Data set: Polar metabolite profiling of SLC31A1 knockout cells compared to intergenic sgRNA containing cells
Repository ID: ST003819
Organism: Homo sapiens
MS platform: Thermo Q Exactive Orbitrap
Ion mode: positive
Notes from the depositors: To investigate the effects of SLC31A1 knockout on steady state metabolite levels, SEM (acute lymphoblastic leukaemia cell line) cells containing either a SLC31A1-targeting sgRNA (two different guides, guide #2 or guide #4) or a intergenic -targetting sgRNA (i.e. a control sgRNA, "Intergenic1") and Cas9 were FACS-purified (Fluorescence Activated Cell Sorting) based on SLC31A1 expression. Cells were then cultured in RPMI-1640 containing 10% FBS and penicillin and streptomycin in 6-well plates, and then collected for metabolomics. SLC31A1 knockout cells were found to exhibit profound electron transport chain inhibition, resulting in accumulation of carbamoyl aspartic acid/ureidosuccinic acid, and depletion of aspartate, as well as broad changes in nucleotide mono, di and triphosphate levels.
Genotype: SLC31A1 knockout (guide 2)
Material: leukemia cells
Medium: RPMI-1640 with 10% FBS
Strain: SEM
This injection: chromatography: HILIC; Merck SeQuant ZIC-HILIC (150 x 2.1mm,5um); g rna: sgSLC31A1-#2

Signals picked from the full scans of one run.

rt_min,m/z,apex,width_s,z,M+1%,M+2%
8.93,135.095,8.6e5,10,-,-,-
8.93,294.109,6.1e5,13,-,-,-
8.93,117.076,4.3e5,7,-,-,-
8.93,86.096,3.1e5,8,-,-,-
8.93,240.099,1.4e5,10,-,-,-
8.95,258.091,8.9e5,12,-,-,-
8.95,258.218,7.3e5,8,-,-,-
8.95,257.996,4.5e5,6,-,-,-
8.95,356.071,3.6e5,30,-,-,-
8.95,71.073,2.5e5,5,-,-,-
8.95,258.080,2.3e5,12,-,-,-
8.95,343.153,2.2e5,13,-,-,-
8.95,196.064,1.9e5,9,-,-,-
8.95,393.102,1.5e5,16,-,-,-
8.95,290.135,1.3e5,13,-,-,-
8.97,133.063,4.4e5,10,-,-,-
8.97,212.084,4.0e5,6,-,-,-
8.97,198.040,2.7e5,13,-,-,-
8.97,166.062,1.5e5,9,-,-,-
8.97,688.110,1.5e5,8,-,-,-
8.97,208.154,1.3e5,38,-,-,-
8.97,420.331,1.2e5,18,-,-,-
8.99,385.052,4.5e5,10,-,-,-
8.99,186.087,2.9e5,16,-,-,-
8.99,304.113,1.9e5,8,-,-,-
8.99,397.040,1.8e5,8,-,-,-
8.99,157.097,1.4e5,31,-,-,-
9.01,200.055,5.4e5,17,-,-,-
9.01,132.062,5.0e5,6,-,-,-
9.01,405.209,3.9e5,14,-,-,-
9.01,131.082,3.0e5,8,-,-,-
9.01,537.098,2.6e5,9,-,-,-
9.01,305.067,2.1e5,12,-,-,-
9.01,357.118,2.1e5,8,-,-,-
9.01,207.047,2.1e5,23,-,-,-
9.01,323.078,1.3e5,7,-,-,-
9.03,358.114,9.4e5,8,-,-,-
9.03,363.070,7.3e5,9,-,-,-
9.03,218.066,6.1e5,9,-,-,-
9.03,288.055,4.6e5,16,-,-,-
